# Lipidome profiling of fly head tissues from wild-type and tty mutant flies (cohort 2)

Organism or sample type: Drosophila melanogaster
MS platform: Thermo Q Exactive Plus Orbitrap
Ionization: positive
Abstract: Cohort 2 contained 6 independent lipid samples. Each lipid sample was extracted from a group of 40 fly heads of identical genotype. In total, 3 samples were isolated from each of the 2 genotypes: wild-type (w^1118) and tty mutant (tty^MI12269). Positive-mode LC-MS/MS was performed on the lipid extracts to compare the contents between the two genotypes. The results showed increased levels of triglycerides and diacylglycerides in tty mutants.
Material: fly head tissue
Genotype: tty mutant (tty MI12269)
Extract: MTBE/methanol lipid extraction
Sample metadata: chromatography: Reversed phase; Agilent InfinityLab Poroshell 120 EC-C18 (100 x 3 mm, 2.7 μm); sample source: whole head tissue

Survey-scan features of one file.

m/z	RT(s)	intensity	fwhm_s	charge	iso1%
794.634	928	5.6e5	9	-	-
873.772	928	4.8e5	16	-	-
838.747	928	3.8e5	13	1	73
825.618	928	3.6e5	11	-	-
598.451	928	1.8e5	20	-	-
467.376	928	1.7e5	7	-	-
445.277	928	1.7e5	12	-	-
731.579	928	2.9e5	3	-	-
720.610	928	2.1e5	5	-	-
380.279	928	1.7e5	5	-	-
759.589	929	6.4e5	6	-	-
890.779	929	3.6e5	10	-	-
721.633	929	3.5e5	10	-	-
494.428	929	7.6e5	10	1	23
826.767	929	2.2e5	9	-	-
739.297	929	2.0e5	10	-	-
689.557	930	2.1e5	6	-	-
872.769	931	8.1e5	17	-	-
816.697	931	5.4e5	5	-	-
842.477	931	4.5e5	6	1	42
366.263	931	2.9e5	16	-	-
481.424	931	2.8e5	15	-	-
768.669	931	2.3e5	8	-	-
486.355	931	2.3e5	20	-	-
533.884	931	2.5e5	7	-	-
642.478	931	1.7e5	15	-	-
786.606	932	3.5e5	11	-	-
819.645	932	2.0e5	4	-	-
610.184	932	1.4e5	8	-	-
781.629	933	5.9e5	11	1	67
399.250	933	2.9e5	7	-	-
851.633	933	2.6e5	13	-	-
738.023	933	2.2e5	11	-	-
818.722	934	7.1e5	4	-	-
520.444	934	3.0e5	13	-	-
747.647	934	3.0e5	6	-	-
884.769	934	2.3e5	8	-	-
521.424	934	2.2e5	12	-	-
554.425	934	1.7e5	9	-	-
771.637	934	1.2e6	10	-	-
818.612	934	4.9e5	10	-	-
760.592	934	3.1e5	9	-	-
731.577	934	2.4e5	4	-	-
765.344	934	1.9e5	6	-	-
450.332	934	1.7e5	17	-	-
806.684	934	1.7e5	5	-	-
764.005	934	1.6e5	9	-	-
731.616	935	5.2e5	10	1	55
853.846	935	3.2e5	15	1	60
785.603	935	5.5e5	7	-	-
794.684	935	1.9e5	4	-	-
729.560	935	1.8e5	11	-	-
380.279	935	1.7e5	5	-	-
402.227	935	1.6e5	7	-	-
882.731	936	1.0e6	8	1	75
851.777	936	1.0e6	7	-	-
768.687	936	9.5e5	6	-	-
463.345	936	8.9e5	48	-	-
519.440	936	8.3e5	9	-	-
817.610	936	8.0e5	9	-	-
896.748	936	7.2e5	8	-	-
840.707	936	5.3e5	9	1	56
797.633	936	3.7e5	6	-	-
772.638	936	2.6e5	9	-	-
898.753	936	2.2e5	7	-	-
853.768	936	2.0e5	8	-	-
686.503	936	2.0e5	8	-	-
740.522	936	1.7e5	5	-	-
782.461	936	1.6e5	7	-	-
309.227	936	2.6e5	29	-	-
807.647	937	3.0e5	9	-	-
840.686	937	1.8e5	7	-	-
510.399	937	1.6e5	4	-	-
819.726	937	6.1e5	6	-	-
811.619	937	3.0e5	7	-	-
718.537	937	2.3e5	7	-	-
507.440	937	2.1e5	11	-	-
547.439	937	1.6e5	4	-	-
897.751	938	5.1e5	9	-	-
521.439	938	1.4e5	7	-	-
689.558	938	1.4e5	5	-	-
828.648	938	2.8e5	8	-	-
522.429	938	1.3e5	6	-	-
828.706	939	1.2e6	10	1	80
796.630	939	1.1e6	8	-	-
822.665	939	9.6e5	6	1	29
810.664	939	3.1e5	12	-	-
847.677	940	2.9e5	8	-	-
887.787	940	1.4e6	8	-	-
783.646	940	1.3e6	8	1	53
809.662	940	4.5e5	4	-	-
744.687	940	3.8e5	11	-	-
573.487	940	1.9e5	5	-	-
374.326	940	1.5e5	5	-	-
406.279	941	1.7e5	4	-	-
598.452	941	1.7e5	9	-	-
813.763	942	5.8e5	9	-	-
788.625	942	3.5e5	5	-	-
848.681	942	2.0e5	5	-	-
478.388	942	1.8e5	4	-	-
927.818	942	2.4e5	7	-	-
554.425	942	1.8e5	6	-	-
761.604	942	1.6e5	4	-	-
747.636	943	3.6e5	7	-	-
496.443	943	8.3e5	9	-	-
807.715	943	5.7e5	7	-	-
787.620	943	4.3e5	10	-	-
912.801	943	3.9e5	12	1	63
766.021	943	2.0e5	6	-	-
853.794	944	1.4e6	11	-	-
523.462	945	2.8e5	8	-	-
749.664	946	4.0e5	12	-	-
840.782	946	2.9e5	6	-	-
854.798	946	2.9e5	6	-	-
797.722	946	3.3e5	5	-	-
853.650	947	3.3e5	8	1	56
716.522	947	1.9e5	12	-	-
524.475	947	1.5e5	4	-	-
868.738	947	1.0e6	6	-	-
793.415	947	2.2e5	10	-	-
932.826	947	2.2e5	3	-	-
847.756	948	5.2e5	5	-	-
629.059	948	1.7e5	10	-	-
497.446	948	1.6e5	10	-	-
926.815	948	2.6e5	14	-	-
869.739	949	5.7e5	9	-	-
813.636	949	5.2e5	13	-	-
792.001	949	1.8e5	6	-	-
547.441	949	2.0e5	5	-	-
742.538	949	1.6e5	9	-	-
526.430	949	1.3e5	3	-	-
434.311	950	2.0e5	12	-	-
684.612	952	1.8e5	10	-	-
329.006	952	1.4e5	7	-	-
548.475	952	6.8e5	10	-	-
775.680	952	3.6e5	12	-	-
814.639	952	2.4e5	7	-	-
931.840	953	1.8e5	7	-	-
756.698	953	9.4e5	12	1	28
535.471	953	2.9e5	6	-	-
478.388	953	2.4e5	4	-	-
840.653	953	2.3e5	6	-	-
822.734	954	1.0e6	8	-	-
825.684	954	1.0e6	7	-	-
848.751	954	3.9e5	7	-	-
835.757	954	3.3e5	3	-	-
765.576	954	2.1e5	5	-	-
368.264	954	1.4e5	5	-	-
848.731	954	1.4e5	5	-	-
464.348	954	1.3e5	3	-	-
785.662	955	9.3e5	8	1	64
839.650	955	3.2e5	4	-	-
431.261	955	1.8e5	9	-	-
811.678	955	1.3e6	7	1	54
856.737	955	1.2e6	7	-	-
783.715	955	1.2e6	9	1	16
837.692	955	4.2e5	6	1	55
841.795	955	3.1e5	7	-	-
573.487	955	2.6e5	15	-	-
402.227	955	1.7e5	7	-	-
419.315	956	2.8e5	9	-	-
360.180	956	1.7e5	9	-	-
773.663	957	9.4e5	4	1	55
857.739	957	6.5e5	10	-	-
941.834	957	3.0e5	7	-	-
813.683	957	2.5e5	5	-	-
379.335	957	1.8e5	9	-	-
523.472	959	8.5e5	8	1	37
881.720	959	8.2e5	9	1	42
893.584	959	6.4e5	11	-	-
875.707	959	3.8e5	8	-	-
955.850	959	3.6e5	7	-	-
802.687	959	2.6e5	10	-	-
492.404	959	1.7e5	15	-	-
940.831	959	5.1e5	9	-	-
777.695	959	5.0e5	4	-	-
868.813	959	2.7e5	11	-	-
510.400	959	1.9e5	4	-	-
794.011	959	1.9e5	6	-	-
816.654	959	1.7e5	3	-	-
406.279	960	1.6e5	19	-	-
880.716	960	1.1e6	8	-	-
550.491	960	9.0e5	13	-	-
894.587	960	3.3e5	16	-	-
881.681	960	2.5e5	7	-	-
882.832	961	3.2e5	22	-	-
954.847	961	3.1e5	9	-	-
731.576	961	1.5e5	3	-	-
896.769	962	5.4e5	12	1	71
815.652	962	3.8e5	6	-	-
907.696	962	3.5e5	11	-	-
860.759	964	5.6e5	9	-	-
842.669	964	3.5e5	9	-	-
894.831	964	3.1e5	7	-	-
851.752	964	2.0e5	3	-	-
508.925	964	1.7e5	6	-	-
551.494	964	2.1e5	12	-	-
554.426	964	2.0e5	9	-	-
642.478	964	1.6e5	4	-	-
799.738	965	2.3e5	10	-	-
575.463	965	1.5e5	4	-	-
783.726	965	1.2e6	15	-	-
841.668	965	4.1e5	13	-	-
821.483	965	2.5e5	12	-	-
573.487	965	2.3e5	12	-	-
311.258	965	1.8e5	4	-	-
875.788	966	6.3e5	3	-	-
576.506	966	4.3e5	10	-	-
577.485	966	1.4e5	3	-	-
549.454	966	2.5e5	9	-	-
598.452	966	1.9e5	4	-	-
563.503	967	1.3e5	5	-	-
575.502	967	8.5e5	11	-	-
784.728	967	4.0e5	3	-	-
828.701	968	3.0e5	12	-	-
819.993	968	2.2e5	11	-	-
885.699	968	2.0e5	5	-	-
752.675	968	1.9e5	17	-	-
566.911	968	1.5e5	6	-	-
813.693	969	1.0e6	10	-	-
803.711	969	4.9e5	11	-	-
812.749	969	1.4e5	5	-	-
450.333	969	1.6e5	5	-	-
850.764	970	1.1e6	7	-	-
830.729	970	1.8e5	4	-	-
867.683	971	2.8e5	8	-	-
885.772	971	2.6e5	7	-	-
908.699	971	2.0e5	5	-	-
380.339	972	2.1e5	8	-	-
535.471	972	1.5e5	9	-	-
779.694	972	2.0e5	8	-	-
719.690	972	1.9e5	8	-	-
459.423	972	1.3e5	6	-	-
877.724	973	1.3e6	7	1	59
839.708	973	9.8e5	7	1	59
900.798	973	5.1e5	3	1	55
431.262	973	2.0e5	13	-	-
367.335	973	1.8e5	8	-	-
815.700	973	1.7e5	5	-	-
536.957	973	1.5e5	4	-	-
554.426	973	1.5e5	4	-	-
884.769	974	4.1e5	10	-	-
379.335	974	6.8e5	9	-	-
814.696	974	4.9e5	11	-	-
866.729	974	2.3e5	6	-	-
959.872	974	2.1e5	5	-	-
736.644	974	1.8e5	9	1	74
744.553	974	1.8e5	7	-	-
982.879	974	1.7e5	3	-	-
549.443	974	1.7e5	4	-	-
388.342	974	1.7e5	2	-	-
466.373	975	1.5e5	3	-	-
831.803	975	6.6e5	9	-	-
713.648	975	1.8e5	7	-	-
867.820	976	1.1e6	8	1	39
805.727	976	4.3e5	4	-	-
865.724	976	2.9e5	8	-	-
830.719	976	2.9e5	12	-	-
524.475	976	2.1e5	14	-	-
968.862	976	2.0e5	4	-	-
828.791	976	2.9e5	11	-	-
802.697	976	2.0e5	8	-	-
899.876	977	5.5e5	9	1	78
478.388	977	2.0e5	13	-	-
909.712	977	1.8e5	6	-	-
913.891	977	5.5e5	9	1	73
921.615	977	3.2e5	16	-	-
551.493	977	2.7e5	10	-	-
832.806	977	2.2e5	7	-	-
598.452	977	1.7e5	13	-	-
823.500	977	1.7e5	5	-	-
843.682	978	3.2e5	8	-	-
844.686	978	2.8e5	4	-	-
406.279	978	2.3e5	11	-	-
549.453	978	1.5e5	9	-	-
822.003	978	1.5e5	7	-	-
642.477	978	1.6e5	13	-	-
801.694	979	2.7e5	6	-	-
368.264	979	1.8e5	9	-	-
565.910	980	5.6e5	25	-	-
450.332	980	1.9e5	6	-	-
878.778	980	1.7e5	7	-	-
910.860	981	3.2e5	12	-	-
827.768	981	2.8e5	10	-	-
847.984	982	1.8e5	13	-	-
579.525	982	1.6e5	5	-	-
909.711	983	2.1e5	4	-	-
750.557	983	1.6e5	5	-	-
575.473	983	1.3e5	12	-	-
849.550	984	2.0e5	13	-	-
810.755	984	1.1e6	13	-	-
831.743	984	4.2e5	7	-	-
913.733	985	2.8e5	13	-	-
313.273	985	1.4e5	15	-	-
812.760	986	2.3e5	10	-	-
603.534	987	2.6e5	7	-	-
936.730	987	1.7e5	7	-	-
939.748	987	1.4e5	7	-	-
840.782	987	2.0e5	8	-	-
374.326	987	1.9e5	15	-	-
563.915	987	1.5e5	4	-	-
878.797	989	5.4e5	8	-	-
984.894	989	5.0e5	9	1	86
747.722	989	2.2e5	11	-	-
816.707	989	2.2e5	11	-	-
843.731	989	2.1e5	9	-	-
642.478	989	1.5e5	15	-	-
865.724	989	1.5e5	6	-	-
869.698	990	4.4e5	18	1	60
928.831	990	1.9e5	6	1	68
601.518	990	1.8e5	7	-	-
774.556	990	1.8e5	6	-	-
765.577	990	1.4e5	3	-	-
537.878	990	3.6e5	6	-	-
935.727	990	2.6e5	5	-	-
841.725	991	9.8e5	7	1	54
790.691	991	5.0e5	9	-	-
895.714	991	3.4e5	3	-	-
914.735	991	2.0e5	13	-	-
752.675	991	2.0e5	7	-	-
782.722	991	1.7e5	7	-	-
748.725	991	1.6e5	7	-	-
744.553	991	1.5e5	12	-	-
548.466	991	1.4e5	4	-	-
970.878	991	8.1e5	9	1	69
738.660	991	7.6e5	15	-	-
905.755	991	4.9e5	6	-	-
444.274	991	4.7e5	72	-	-
833.742	991	2.7e5	8	-	-
769.710	991	2.7e5	7	-	-
563.503	991	2.2e5	3	-	-
986.900	991	1.5e5	4	-	-
737.647	991	1.3e5	12	-	-
867.739	993	1.1e6	7	1	56
806.723	993	6.3e5	15	-	-
806.758	993	3.0e5	7	-	-
638.586	993	2.9e5	9	1	42
906.760	993	2.3e5	6	-	-
713.648	993	2.2e5	13	-	-
655.542	993	2.2e5	5	-	-
450.332	993	2.0e5	4	-	-
753.679	993	1.6e5	7	-	-
634.563	993	1.5e5	8	-	-
912.800	993	1.4e5	5	-	-
728.558	993	1.3e5	7	-	-
621.560	993	2.7e5	6	-	-
332.149	993	2.0e5	3	-	-
578.485	994	1.3e5	9	-	-
741.679	994	3.6e5	14	-	-
832.775	994	2.6e5	13	1	54
807.762	994	1.9e5	6	-	-
710.628	994	1.8e5	23	-	-
893.754	994	1.6e5	6	-	-
804.707	994	1.6e5	12	-	-
378.357	994	1.3e5	9	-	-
650.586	995	1.1e6	8	1	53
458.420	995	4.9e5	143	-	-
871.713	995	3.9e5	13	1	63
739.663	995	3.9e5	14	-	-
833.759	995	3.5e5	10	-	-
647.575	995	2.8e5	10	-	-
937.744	995	2.5e5	13	-	-
778.691	995	2.3e5	8	-	-
662.586	995	2.3e5	7	-	-
633.560	995	2.2e5	11	-	-
817.711	995	2.1e5	4	-	-
552.506	995	1.6e5	9	-	-
736.644	995	1.5e5	15	-	-
880.793	995	1.4e5	2	-	-
665.605	995	3.3e5	10	-	-
445.277	995	1.7e5	22	-	-
923.873	996	1.2e6	10	1	18
909.867	996	5.8e5	9	-	-
551.503	996	3.8e5	13	-	-
326.253	996	1.4e5	2	-	-
857.747	997	1.1e6	13	-	-
533.884	997	1.7e5	9	-	-
482.405	997	1.5e5	2	-	-
938.745	997	1.5e5	8	-	-
664.602	997	5.3e5	15	-	-
859.775	998	2.0e5	13	-	-
858.750	998	3.6e5	11	1	39
520.436	998	2.7e5	100	1	38
896.852	998	2.4e5	9	-	-
942.766	998	2.3e5	13	-	-
678.608	998	1.5e5	7	-	-
949.646	999	3.6e5	8	-	-
764.573	999	2.8e5	5	-	-
486.355	999	2.8e5	3	-	-
380.279	999	2.0e5	5	-	-
610.183	999	1.3e5	18	-	-
377.320	1000	7.9e5	16	1	26
472.435	1000	3.1e5	29	1	40
676.602	1001	1.3e6	15	-	-
578.522	1001	6.9e5	14	-	-
875.977	1001	1.5e5	9	-	-
577.484	1001	1.5e5	15	-	-
604.537	1001	2.2e5	11	-	-
492.404	1001	2.1e5	52	-	-
858.789	1001	2.1e5	11	1	60
